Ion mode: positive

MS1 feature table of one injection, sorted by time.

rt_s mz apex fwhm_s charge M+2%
481 562.418 6.6e3 4 1 -
481 718.571 3.9e3 8 - -
481 802.535 3.8e3 2 - -
482 744.571 9.9e3 22 - -
482 742.557 5.9e3 10 - -
482 540.534 2.0e4 3 1 -
482 538.422 8.5e3 2 - -
483 665.464 7.9e3 97 - -
483 445.339 4.1e3 8 - -
483 560.406 7.1e3 6 - -
483 354.286 6.1e3 2 1 -
483 445.332 4.0e3 3 - -
483 280.098 3.8e3 5 - -
484 731.599 4.2e3 26 - -
484 564.438 1.6e4 4 1 -
485 586.420 1.6e4 3 1 -
485 889.522 1.1e4 23 1 -
485 393.219 5.2e3 4 1 -
485 774.538 5.1e3 17 1 -
485 437.191 4.4e3 10 - -
485 877.567 4.0e3 3 1 -
486 768.570 1.9e4 7 - -
486 104.107 4.9e3 6 - -
486 857.585 4.8e3 2 - -
486 753.533 6.2e3 6 - -
486 730.537 7.8e3 7 - -
486 166.105 4.1e3 2 - -
487 445.332 3.8e3 3 - -
488 568.373 2.1e4 4 1 5
488 339.182 1.4e4 4 1 34
488 450.290 9.1e3 52 - -
488 407.333 5.8e3 4 - -
488 405.260 2.7e4 82 - -
488 625.391 2.2e4 12 - -
488 792.579 2.0e4 4 - -
488 818.597 7.4e3 12 1 -
488 610.415 5.4e3 3 1 -
488 327.225 4.2e3 4 - -
488 337.179 4.1e3 3 - -
489 856.577 2.8e4 3 1 17
489 872.534 2.5e4 6 1 22
489 783.073 2.3e4 3 1 -
489 725.830 2.3e4 3 1 -
489 808.867 2.2e4 3 1 -
489 854.562 2.2e4 3 1 -
489 820.521 1.9e4 16 1 32
489 790.558 1.8e4 4 1 -
489 794.576 1.7e4 3 - -
489 380.208 1.7e4 4 1 40
489 745.476 1.4e4 3 1 23
489 413.266 1.4e4 17 1 -
489 816.580 1.4e4 3 1 -
489 740.529 1.3e4 4 - -
489 780.831 1.3e4 2 - -
489 666.480 1.3e4 6 1 17
489 681.575 1.2e4 3 1 12
489 802.534 1.2e4 3 - -
489 764.546 1.1e4 3 1 -
489 876.565 1.1e4 7 1 -
489 848.538 1.1e4 6 1 -
489 796.581 1.1e4 2 - -
489 898.548 7.8e3 7 1 20
489 840.581 7.8e3 3 - -
489 783.212 7.5e3 2 - -
489 830.855 6.8e3 2 - -
489 283.261 6.3e3 4 - -
489 805.061 6.2e3 2 - -
489 749.517 5.2e3 7 - -
489 803.516 3.9e3 6 - -
489 814.568 2.3e4 3 1 -
489 767.549 1.4e4 3 - -
489 742.555 9.9e3 6 - -
489 793.559 8.0e3 6 - -
489 846.533 7.5e3 10 - -
489 378.208 7.3e3 4 - -
489 771.496 7.1e3 7 1 26
489 247.241 6.8e3 3 - -
489 721.473 4.7e3 4 - -
489 305.156 4.4e3 58 - -
489 860.612 4.2e3 7 1 -
489 349.183 4.1e3 56 - -
489 361.234 1.3e4 31 - -
489 582.369 9.3e3 15 1 -
489 651.565 8.1e3 4 1 -
489 626.394 7.2e3 12 - -
489 713.443 5.6e3 43 - -
489 599.501 4.8e3 12 1 -
489 670.419 4.3e3 18 - -
490 220.026 4.5e3 8 - -
491 762.588 2.0e4 15 - -
491 719.628 4.8e3 4 1 -
491 220.023 4.5e3 3 - -
491 612.433 6.2e3 4 1 -
491 236.070 6.1e3 11 - -
491 590.450 8.7e3 3 1 -
491 158.154 3.8e3 6 - -
492 512.502 7.4e3 5 1 -
492 199.187 8.7e3 106 - -
493 310.310 3.0e4 4 1 -
493 472.357 4.0e3 2 - -
493 489.361 6.8e3 28 - -
493 365.198 6.0e3 3 1 -
493 291.265 4.9e3 3 - -
493 421.230 4.0e3 13 1 -
494 473.300 1.9e4 3 1 -
494 451.315 1.5e4 3 1 -
494 383.203 1.2e4 20 - -
494 494.562 8.9e3 4 1 -
494 357.137 7.9e3 78 - -
494 136.021 6.1e3 36 - -
495 229.142 8.8e3 7 - -
496 445.331 3.7e3 17 - -
496 359.240 7.8e3 47 - -
496 354.285 7.4e3 34 - -
497 236.070 6.6e3 5 - -
497 229.139 8.7e3 2 - -
497 336.326 5.9e3 3 1 -
498 217.104 8.0e3 75 - -
498 568.423 5.1e3 3 1 -
498 406.265 6.2e3 8 - -
499 340.229 6.1e3 3 - -
499 279.092 1.8e4 15 1 -
499 752.519 4.2e3 5 - -
500 730.536 4.0e3 4 - -
500 229.142 8.9e3 3 - -
500 149.082 5.4e3 50 - -
500 472.362 5.0e3 13 - -
500 247.167 4.1e3 12 - -
500 820.526 4.1e3 4 - -
501 236.073 6.7e3 6 - -
502 341.305 6.2e3 3 - -
502 312.091 5.3e3 4 1 26
502 534.391 4.0e3 7 1 -
502 778.540 4.0e3 8 - -
503 229.142 8.8e3 3 - -
503 166.104 6.1e3 74 - -
503 633.150 6.0e3 2 1 43
503 371.100 4.0e3 3 - -
503 355.066 3.9e3 3 1 -
504 663.452 1.7e4 12 - -
505 685.434 7.9e3 12 - -
506 522.595 1.1e4 5 1 9
506 247.167 4.3e3 3 - -
506 472.359 4.1e3 9 - -
507 709.506 5.5e3 14 1 -
508 732.554 2.4e4 21 1 -
508 236.070 5.9e3 6 - -
508 737.512 5.4e3 3 1 -
509 688.534 1.6e4 4 1 13
509 693.490 8.4e3 5 1 10
510 644.508 1.9e4 4 1 -
510 649.462 1.5e4 4 1 8
510 332.333 1.4e4 2 - -
510 312.329 8.9e3 2 - -
510 280.097 8.9e3 2 - -
511 261.130 8.4e3 32 - -
511 236.073 6.3e3 3 - -
511 605.437 2.7e4 4 1 -
511 600.482 2.0e4 4 1 8
511 556.458 1.6e4 4 1 -
511 229.142 9.6e3 2 - -
511 584.486 4.6e3 4 1 -
511 471.332 3.8e3 10 - -
511 517.385 2.0e4 4 1 6
511 512.427 6.2e3 4 1 -
511 540.460 4.2e3 4 1 -
512 473.361 7.1e3 4 1 -
512 136.021 6.2e3 31 - -
513 220.023 4.8e3 2 - -
514 118.122 6.0e3 4 - -
515 413.632 1.8e4 2 1 -
515 413.736 4.4e3 2 1 -
515 280.163 4.2e3 2 1 -
515 429.241 1.6e4 3 1 10
515 167.034 1.1e4 3 - -
515 121.028 1.0e4 3 - -
515 113.133 4.7e3 3 - -
517 165.112 3.8e3 69 - -
517 229.142 7.7e3 11 - -
518 577.412 4.3e3 10 - -
519 832.578 4.7e3 7 - -
519 248.059 4.1e3 3 - -
519 425.214 8.6e3 57 - -
519 550.627 7.6e3 4 1 -
519 754.533 1.6e4 9 1 -
520 234.040 2.1e4 149 - -
520 459.300 7.8e3 3 1 -
520 481.284 3.9e3 3 - -
520 403.238 3.8e3 3 - -
520 762.597 5.4e3 8 - -
521 236.070 4.8e3 14 - -
521 279.096 1.2e4 8 - -
521 354.284 4.3e3 14 - -
523 248.055 4.2e3 9 - -
525 321.313 3.9e3 5 - -
526 229.139 6.8e3 5 - -
528 279.092 8.7e3 1 - -
528 220.026 5.5e3 9 - -
529 236.073 3.9e3 4 - -
530 279.096 8.4e3 2 - -
530 229.142 6.4e3 4 - -
530 312.326 1.0e4 4 1 -
531 441.298 3.8e3 8 - -
531 136.021 4.8e3 6 - -
533 217.107 5.7e3 2 - -
533 520.509 6.3e3 8 1 -
534 248.059 3.9e3 5 - -
534 220.023 5.1e3 9 1 -
536 229.142 5.5e3 4 - -
540 284.296 1.8e4 3 - -
540 332.332 1.7e4 2 - -
540 312.328 1.1e4 2 - -
540 393.211 9.8e3 2 - -
540 310.311 7.9e3 2 - -
540 140.999 7.4e3 1 - -
540 167.993 6.5e3 2 - -
541 149.931 1.6e4 73 - -
541 147.931 1.6e4 72 - -
541 229.142 6.5e3 6 - -
541 261.130 5.1e3 13 - -
541 220.026 5.1e3 11 - -
544 786.595 8.5e3 39 - -
544 136.019 4.1e3 3 - -
546 732.557 6.1e3 2 - -
551 229.142 5.4e3 3 - -
552 220.023 4.6e3 5 - -
552 136.021 5.2e3 59 - -
556 220.023 5.0e3 7 - -
557 532.388 5.3e3 4 - -
559 220.026 5.1e3 7 - -
559 279.092 7.2e3 16 1 -
559 229.142 5.9e3 7 - -
559 532.381 5.5e3 8 - -
560 537.339 5.2e3 9 - -
563 279.092 7.7e3 7 - -
565 261.130 6.3e3 18 - -
567 429.371 7.8e3 3 1 -
567 229.142 6.2e3 3 - -
568 576.407 5.0e3 2 - -
570 209.200 1.8e4 2 - -
570 332.330 1.0e4 3 - -
570 140.999 9.1e3 2 - -
570 310.314 8.4e3 3 - -
570 316.933 6.7e3 2 - -
570 280.096 6.4e3 2 - -
570 167.994 5.4e3 1 - -
571 784.582 5.3e3 13 - -
572 229.139 7.0e3 37 - -
572 532.382 6.1e3 29 1 -
572 488.357 4.7e3 65 - -
572 493.312 9.3e3 21 - -
574 359.239 4.2e3 27 1 -
574 166.104 6.2e3 20 - -
575 139.987 4.5e3 16 - -
577 236.070 4.3e3 5 - -
579 279.092 7.9e3 19 - -
581 220.026 4.9e3 3 - -
582 261.130 7.5e3 17 - -
582 810.596 6.6e3 54 - -
583 123.092 1.2e4 146 - -
586 220.023 4.7e3 3 1 -
586 236.070 4.4e3 12 - -
587 229.142 6.7e3 4 - -
587 220.026 4.9e3 6 - -
594 220.023 4.8e3 8 - -
596 279.092 6.9e3 5 - -
598 220.026 4.7e3 3 - -
600 209.200 1.8e4 3 - -
600 332.335 1.7e4 2 - -
600 393.213 8.4e3 2 - -
600 141.000 7.7e3 1 - -
600 310.311 6.1e3 2 - -
600 167.993 5.9e3 2 - -
600 100.111 5.0e3 7 - -
601 158.027 4.2e3 64 - -
601 786.597 6.7e3 28 1 -
601 581.363 4.9e3 40 - -
601 832.579 4.3e3 35 1 -
601 137.107 4.0e3 119 - -
601 229.142 8.9e3 3 - -
602 229.139 7.7e3 2 - -
602 261.130 8.9e3 13 - -
603 220.026 5.4e3 10 - -
604 359.241 4.8e3 19 - -
604 532.384 5.8e3 22 1 -
605 581.372 4.1e3 3 - -
608 518.494 5.8e3 4 1 13
608 558.484 8.2e3 5 1 -
608 518.489 6.1e3 5 1 -
609 220.023 5.0e3 8 - -
610 166.105 6.5e3 25 - -
611 780.547 4.1e3 10 - -
612 229.142 8.2e3 2 - -
612 430.378 6.8e3 5 - -
612 429.373 1.1e4 5 - -
613 581.369 4.1e3 2 - -
615 236.070 5.4e3 20 - -
615 229.139 8.2e3 4 - -
615 220.026 4.6e3 8 - -
616 532.382 5.7e3 8 - -
616 236.073 4.7e3 2 - -
618 229.142 7.5e3 2 - -
621 236.070 5.3e3 3 - -
622 236.073 5.3e3 3 - -
623 359.238 3.9e3 3 - -
623 229.139 8.1e3 6 - -
624 261.130 8.8e3 26 - -
625 488.358 3.8e3 8 1 -
625 236.070 5.5e3 4 1 -
627 279.092 7.5e3 10 - -
627 359.237 4.5e3 5 - -
628 220.026 5.3e3 5 - -
628 220.023 5.7e3 3 1 -
630 369.354 2.9e4 2 1 -
630 141.000 1.0e4 2 - -
630 167.993 6.4e3 1 - -
630 393.206 5.5e3 3 - -
630 316.930 5.1e3 3 - -
630 111.091 1.5e4 4 1 -
630 150.102 7.2e3 7 - -
631 109.075 6.5e3 146 - -
631 149.082 4.7e3 115 - -
632 97.075 9.2e3 5 - -
632 125.084 2.7e4 145 - -
633 136.021 5.2e3 41 - -
633 279.092 9.0e3 6 1 -
633 199.187 3.8e3 95 - -
633 102.127 2.4e4 6 - -
634 185.114 9.9e3 6 1 -
634 437.191 4.3e3 4 1 -
635 106.059 2.8e4 1 - -
635 145.263 1.3e4 1 - -
635 229.139 1.2e4 3 - -
635 149.930 1.2e4 2 - -
635 713.441 8.1e3 3 - -
635 301.074 6.9e3 3 - -
635 218.148 6.7e3 4 - -
635 326.875 5.2e3 3 - -
635 488.357 4.4e3 5 1 -
635 177.112 4.1e3 7 - -
635 62.929 3.9e3 2 - -
635 118.122 2.9e4 6 - -
635 669.414 2.4e4 2 1 -
635 217.104 1.8e4 3 - -
635 236.070 1.8e4 3 - -
635 361.234 1.8e4 3 1 -
635 359.239 1.7e4 3 - -
635 121.966 1.3e4 2 - -
635 138.102 9.3e3 16 - -
635 532.382 7.4e3 4 - -
635 123.963 6.0e3 2 - -
635 425.213 5.2e3 3 - -
635 204.124 5.2e3 3 - -
635 447.907 4.5e3 2 - -
635 191.127 4.4e3 2 - -
635 100.110 4.2e3 6 - -
635 441.296 4.0e3 3 1 -
635 158.963 2.7e4 3 - -
635 148.086 1.4e4 3 - -
635 189.113 7.3e3 5 - -
635 162.102 5.6e3 6 - -
635 207.124 4.8e3 1 - -
635 463.217 4.3e3 2 - -
635 213.112 3.9e3 1 - -
636 305.155 3.0e4 2 - -
636 666.478 2.7e4 1 - -
636 854.565 1.8e4 2 - -
636 524.274 1.5e4 1 - -
636 437.240 1.3e4 3 - -
636 880.578 6.9e3 1 - -
636 818.591 2.6e4 2 1 -
636 858.590 2.3e4 2 - -
636 783.068 2.2e4 2 1 39
636 860.610 2.0e4 2 1 -
636 810.887 1.2e4 1 - -
636 721.474 1.1e4 2 - -
636 859.611 7.8e3 2 - -
636 344.298 7.2e3 2 - -
636 922.561 5.7e3 1 - -
636 816.578 3.1e4 3 1 -
636 198.939 2.9e4 2 - -
636 870.548 2.7e4 2 - -
636 703.843 2.6e4 2 - -
636 793.559 2.6e4 2 - -
636 764.057 2.0e4 2 - -
636 273.914 2.0e4 2 - -
636 845.534 1.9e4 1 - -
636 806.086 1.6e4 1 1 -
636 416.781 1.4e4 2 - -
636 749.520 1.3e4 2 - -
636 750.040 1.2e4 2 - -
636 776.052 1.1e4 2 - -
636 856.574 1.1e4 2 - -
636 784.867 1.0e4 2 - -
636 218.911 9.9e3 1 - -
636 700.524 8.8e3 2 - -
636 775.041 7.9e3 2 - -
636 763.042 7.1e3 2 - -
636 520.334 6.6e3 2 - -
636 490.813 6.5e3 3 - -
